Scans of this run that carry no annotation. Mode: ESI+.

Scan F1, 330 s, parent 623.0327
[125.9670,4]; [269.9242,4];
[289.9328,6]; [290.9154,4];
[329.9500,3]; [331.9454,10];
[333.9394,4]; [351.9525,7];
[353.9476,4]; [393.9636,18];
[413.9706,11]; [415.9663,11];
[455.9836,16]; [457.9778,4];
[475.9898,18]; [477.9858,29];
[478.9822,4]; [540.0038,86];
[541.0076,9]; [558.0150,28];
[559.0186,4]; [623.0325,100]

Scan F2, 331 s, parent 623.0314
[125.9669,4]; [289.9320,6];
[291.9264,4]; [329.9490,4];
[331.9439,9]; [351.9513,7];
[353.9461,4]; [393.9644,20];
[413.9711,12]; [415.9656,11];
[455.9830,16]; [457.9810,4];
[475.9901,21]; [477.9852,32];
[540.0040,85]; [541.0069,9];
[558.0145,27]; [623.0316,100]

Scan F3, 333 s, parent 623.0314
[269.9232,4]; [289.9315,6];
[290.9151,4]; [291.9262,4];
[329.9491,4]; [331.9451,10];
[351.9504,8]; [353.9469,4];
[393.9633,20]; [413.9702,13];
[415.9666,13]; [455.9831,17];
[457.9785,6]; [475.9889,19];
[477.9855,33]; [478.9846,4];
[540.0042,89]; [541.0064,10];
[558.0148,28]; [559.0192,4];
[623.0313,100]

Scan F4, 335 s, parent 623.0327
[289.9314,5]; [290.9167,4];
[331.9440,11]; [351.9523,8];
[393.9645,19]; [413.9704,12];
[415.9659,12]; [455.9832,16];
[457.9794,6]; [475.9900,18];
[477.9857,34]; [540.0052,90];
[541.0064,10]; [558.0152,28];
[623.0323,100]

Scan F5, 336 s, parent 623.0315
[289.9312,5]; [331.9442,9];
[351.9521,6]; [353.9461,4];
[393.9639,17]; [395.9605,4];
[413.9699,11]; [415.9666,12];
[455.9838,16]; [457.9797,5];
[475.9911,18]; [477.9858,34];
[540.0042,87]; [541.0070,10];
[558.0145,30]; [623.0318,100]

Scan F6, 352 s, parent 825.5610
[82.9155,6]; [825.5591,100]

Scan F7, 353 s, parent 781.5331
[157.0614,5]; [158.9401,3];
[422.3651,3]; [722.4199,3];
[779.2122,4]; [781.5331,100]

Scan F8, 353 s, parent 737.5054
[299.0460,3]; [307.1691,2];
[341.0090,2]; [415.0356,2];
[612.9919,2]; [643.9966,2];
[645.0117,2]; [706.0005,2];
[737.5076,100]

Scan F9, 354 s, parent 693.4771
[99.0915,2]; [153.9544,2];
[158.9437,4]; [207.1314,2];
[226.9329,2]; [266.9137,2];
[294.9321,2]; [366.8780,2];
[373.1917,2]; [375.2125,2];
[693.4770,100]

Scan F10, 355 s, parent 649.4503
[211.0972,1]; [339.1852,1];
[454.8469,1]; [647.1722,1];
[647.4315,1]; [649.4507,100]

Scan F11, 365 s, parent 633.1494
[232.8940,5]; [317.1563,5];
[547.9189,7]; [633.1494,100]

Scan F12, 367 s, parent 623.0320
[289.9317,5]; [331.9433,9];
[351.9527,6]; [353.9467,4];
[393.9642,16]; [395.9622,3];
[413.9727,11]; [415.9666,11];
[455.9829,15]; [457.9802,5];
[475.9896,17]; [477.9862,31];
[540.0040,75]; [541.0071,8];
[558.0165,24]; [623.0321,100]

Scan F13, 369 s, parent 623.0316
[269.9239,4]; [289.9323,5];
[331.9451,11]; [351.9508,8];
[353.9460,4]; [373.9555,4];
[393.9642,19]; [413.9713,12];
[415.9658,12]; [455.9829,17];
[457.9775,6]; [475.9896,17];
[477.9864,34]; [478.9831,4];
[540.0039,81]; [541.0059,9];
[558.0148,27]; [559.0220,4];
[623.0322,100]

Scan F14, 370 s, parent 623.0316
[269.9235,4]; [274.9199,4];
[289.9323,6]; [290.9155,4];
[311.9364,4]; [329.9479,4];
[331.9444,11]; [351.9521,7];
[353.9465,5]; [373.9569,5];
[393.9648,20]; [413.9709,14];
[415.9667,11]; [455.9836,18];
[457.9770,5]; [475.9896,22];
[477.9852,36]; [478.9832,5];
[540.0048,90]; [541.0078,10];
[558.0167,31]; [623.0322,100]

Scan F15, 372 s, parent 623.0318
[269.9241,4]; [287.9344,4];
[289.9316,6]; [290.9157,4];
[291.9272,4]; [329.9470,4];
[331.9436,11]; [333.9394,4];
[351.9512,9]; [353.9476,4];
[393.9628,18]; [395.9598,3];
[413.9715,14]; [415.9674,12];
[455.9830,17]; [457.9786,5];
[475.9896,19]; [477.9850,35];
[478.9798,4]; [540.0040,91];
[541.0073,9]; [558.0162,29];
[623.0316,100]

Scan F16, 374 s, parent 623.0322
[269.9233,4]; [289.9315,6];
[331.9445,9]; [351.9500,6];
[353.9459,4]; [393.9637,18];
[413.9705,12]; [415.9663,12];
[455.9834,17]; [457.9785,5];
[475.9907,18]; [477.9849,34];
[478.9839,4]; [540.0043,86];
[541.0061,9]; [558.0150,30];
[623.0312,100]

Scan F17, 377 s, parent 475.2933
[152.9856,5]; [174.9953,9];
[251.0309,100]; [252.0328,5];
[253.0267,6]; [307.0990,95];
[308.1015,9]; [309.0992,5];
[335.8875,6]; [353.9573,6];
[363.1652,63]; [364.1639,16];
[365.1728,5]; [419.2283,6]

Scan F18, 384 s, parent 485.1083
[129.0678,5]; [132.9627,7];
[256.8917,7]; [485.1096,100]

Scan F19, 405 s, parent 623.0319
[269.9246,4]; [289.9319,5];
[329.9495,4]; [331.9445,10];
[333.9403,4]; [351.9508,6];
[353.9474,4]; [393.9644,18];
[413.9717,11]; [415.9661,12];
[455.9827,16]; [457.9783,5];
[475.9906,19]; [477.9858,30];
[540.0041,83]; [541.0069,9];
[558.0161,26]; [623.0324,100]

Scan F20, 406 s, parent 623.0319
[289.9319,5]; [331.9437,9];
[351.9515,7]; [393.9636,18];
[395.9586,4]; [413.9703,10];
[415.9667,9]; [455.9838,14];
[457.9789,5]; [475.9914,16];
[477.9853,28]; [540.0042,74];
[541.0073,9]; [558.0154,25];
[623.0325,100]

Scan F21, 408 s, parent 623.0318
[269.9245,4]; [289.9317,6];
[290.9161,4]; [331.9445,9];
[333.9400,4]; [351.9509,6];
[353.9478,4]; [373.9587,3];
[393.9630,17]; [413.9705,12];
[415.9672,12]; [455.9831,15];
[457.9787,5]; [475.9903,18];
[477.9853,28]; [478.9871,3];
[540.0045,81]; [541.0052,9];
[558.0156,26]; [623.0314,100]

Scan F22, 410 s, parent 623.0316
[269.9233,4]; [289.9310,6];
[290.9149,4]; [331.9447,9];
[351.9514,8]; [373.9561,4];
[393.9638,21]; [395.9585,4];
[413.9707,13]; [415.9658,12];
[455.9821,16]; [457.9787,6];
[475.9895,19]; [477.9860,30];
[540.0043,87]; [541.0070,10];
[558.0150,29]; [623.0314,100]

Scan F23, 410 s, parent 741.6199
[116.0426,13]; [149.0243,7];
[151.0222,5]; [200.9329,15];
[299.0501,8]; [300.0471,4];
[306.0042,5]; [367.1823,8];
[380.3097,43]; [381.3152,11];
[439.3933,9]; [741.6180,100]

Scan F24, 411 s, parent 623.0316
[269.9230,4]; [289.9318,5];
[290.9149,4]; [331.9442,10];
[351.9506,9]; [373.9573,4];
[393.9635,19]; [395.9606,4];
[413.9715,11]; [415.9666,12];
[455.9833,16]; [457.9779,6];
[475.9904,19]; [477.9858,32];
[540.0040,85]; [541.0067,10];
[558.0167,27]; [623.0316,100]

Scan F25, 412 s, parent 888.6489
[90.9461,7]; [104.0807,44];
[158.9408,8]; [184.0527,22];
[226.9312,7]; [227.9361,5];
[239.0889,8]; [285.0002,5];
[299.0550,10]; [340.8695,6];
[359.0255,8]; [361.0210,5];
[464.3520,6]; [482.3627,17];
[483.3620,11]; [492.3844,6];
[510.3857,32]; [511.3954,9];
[518.4952,10]; [520.5038,12];
[553.2433,5]; [553.2716,6];
[609.2781,5]; [613.2311,6];
[695.5402,5]; [870.6635,9];
[888.6556,100]

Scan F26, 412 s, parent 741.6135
[80.9187,4]; [116.0441,8];
[200.9345,12]; [254.8919,4];
[265.2389,4]; [295.1094,4];
[299.0501,9]; [380.3099,34];
[381.3128,7]; [427.2037,5];
[429.0765,4]; [439.3820,6];
[440.3940,5]; [741.6154,100]

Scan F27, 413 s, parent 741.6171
[116.0445,9]; [133.0631,6];
[184.0541,11]; [200.9319,7];
[266.2411,5]; [299.0464,5];
[300.0533,6]; [355.0668,5];
[359.0203,5]; [380.3096,49];
[381.3113,17]; [415.0271,5];
[439.3837,8]; [664.0377,5];
[683.4276,5]; [741.6206,100]

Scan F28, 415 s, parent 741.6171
[140.0493,5]; [184.0523,8];
[239.0791,5]; [299.0510,11];
[300.0506,7]; [359.0217,7];
[367.1797,6]; [380.3100,50];
[381.3083,12]; [439.3844,8];
[458.3609,5]; [664.0602,5];
[741.6162,100]

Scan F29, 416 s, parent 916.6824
[104.0812,46]; [105.0841,7];
[184.0552,29]; [216.9094,7];
[350.0305,5]; [352.6576,5];
[492.3805,8]; [510.3909,37];
[511.3948,21]; [530.5292,9];
[548.5357,13]; [549.5425,7];
[572.3477,10]; [576.8040,7];
[590.3579,6]; [625.2269,21];
[639.2859,7]; [643.2272,8];
[833.5067,5]; [898.6727,12];
[913.5835,5]; [916.6801,100]

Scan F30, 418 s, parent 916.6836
[104.0806,41]; [184.0538,24];
[226.9367,7]; [310.9136,5];
[339.1839,6]; [492.3744,8];
[510.3895,58]; [511.3945,11];
[530.5272,6]; [548.5390,10];
[572.3493,18]; [625.2250,22];
[643.2415,9]; [823.2820,5];
[898.6751,12]; [916.6850,100]

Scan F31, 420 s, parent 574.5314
[128.9266,7]; [164.8972,4];
[223.0691,5]; [236.9028,5];
[236.9354,5]; [437.1911,6];
[572.0321,9]; [572.5112,6];
[574.5316,100]

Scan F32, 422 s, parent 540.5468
[200.9335,32]; [226.9376,5];
[239.2278,5]; [264.2499,7];
[282.2688,7]; [285.9995,5];
[461.0715,5]; [497.2814,5];
[537.2499,9]; [538.5353,29];
[540.5446,100]

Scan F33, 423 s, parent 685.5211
[73.0162,3]; [158.9442,4];
[223.0470,3]; [355.0604,2];
[361.0147,2]; [509.4515,5];
[510.4536,2]; [683.6417,3];
[685.5245,100]

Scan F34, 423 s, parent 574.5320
[90.9477,6]; [105.0441,8];
[226.9380,5]; [405.8857,5];
[489.9949,5]; [572.0331,6];
[572.5208,5]; [574.5349,100]

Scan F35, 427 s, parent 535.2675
[90.9490,5]; [223.0497,5];
[282.2682,6]; [435.2371,5];
[436.2576,5]; [447.2101,14];
[507.2646,10]; [508.2747,7];
[532.4857,11]; [533.2531,40];
[535.2706,100]

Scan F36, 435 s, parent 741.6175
[91.0279,2]; [116.0460,9];
[147.0444,2]; [184.0536,3];
[200.9391,4]; [265.2430,3];
[280.2551,2]; [281.0321,3];
[299.0486,4]; [300.0525,2];
[324.9864,2]; [330.8994,2];
[355.0697,2]; [359.0154,3];
[360.0221,2]; [378.8298,1];
[380.3071,43]; [381.3120,6];
[382.3269,1]; [399.3278,2];
[439.3835,11]; [441.3873,2];
[603.8901,2]; [741.6176,100]

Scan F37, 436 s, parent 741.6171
[116.0453,8]; [131.0664,1];
[148.0443,2]; [167.0341,3];
[201.1079,1]; [221.0682,1];
[265.2367,2]; [281.0439,2];
[299.0493,4]; [359.0168,2];
[380.3098,31]; [381.3113,7];
[398.3179,2]; [429.0871,1];
[436.9936,1]; [439.3847,8];
[440.3797,2]; [553.4755,1];
[558.0170,1]; [664.0382,2];
[739.6424,2]; [741.6158,100]

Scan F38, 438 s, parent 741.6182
[116.0456,7]; [149.0191,2];
[167.0348,3]; [200.9368,1];
[239.0774,1]; [262.9149,2];
[265.2471,2]; [282.0427,2];
[299.0447,2]; [336.9148,3];
[359.0163,2]; [380.3080,42];
[381.3120,17]; [382.3161,3];
[427.2106,2]; [439.3874,12];
[440.3904,4]; [446.7296,2];
[553.4822,4]; [554.4829,2];
[739.4420,2]; [739.6413,1];
[741.6168,100]

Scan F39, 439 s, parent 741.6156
[116.0434,5]; [135.0938,2];
[168.0342,1]; [175.1278,2];
[184.0588,2]; [200.9322,2];
[201.1457,2]; [225.0302,2];
[265.2407,2]; [330.9668,2];
[336.3165,3]; [359.0188,2];
[360.0227,2]; [380.3087,53];
[381.3120,12]; [382.3213,3];
[398.3198,1]; [399.3228,2];
[415.0285,2]; [439.3821,9];
[440.3818,2]; [540.8688,1];
[544.6925,1]; [697.6277,1];
[738.6157,2]; [741.6182,100]

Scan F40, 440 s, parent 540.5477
[184.8690,6]; [200.9370,17];
[223.0484,3]; [225.0286,4];
[264.2556,9]; [282.2682,5];
[283.2523,8]; [284.2769,3];
[284.9919,4]; [286.9927,4];
[355.0642,5]; [447.7816,3];
[470.4781,5]; [507.2550,3];
[537.2777,5]; [538.5356,17];
[540.5499,100]

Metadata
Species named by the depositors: Rivulariaceae
Instrument: maXis
Method: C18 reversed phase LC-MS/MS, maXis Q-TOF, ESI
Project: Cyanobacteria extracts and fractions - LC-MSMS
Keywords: Rivulariaceae, Cyanobacteria
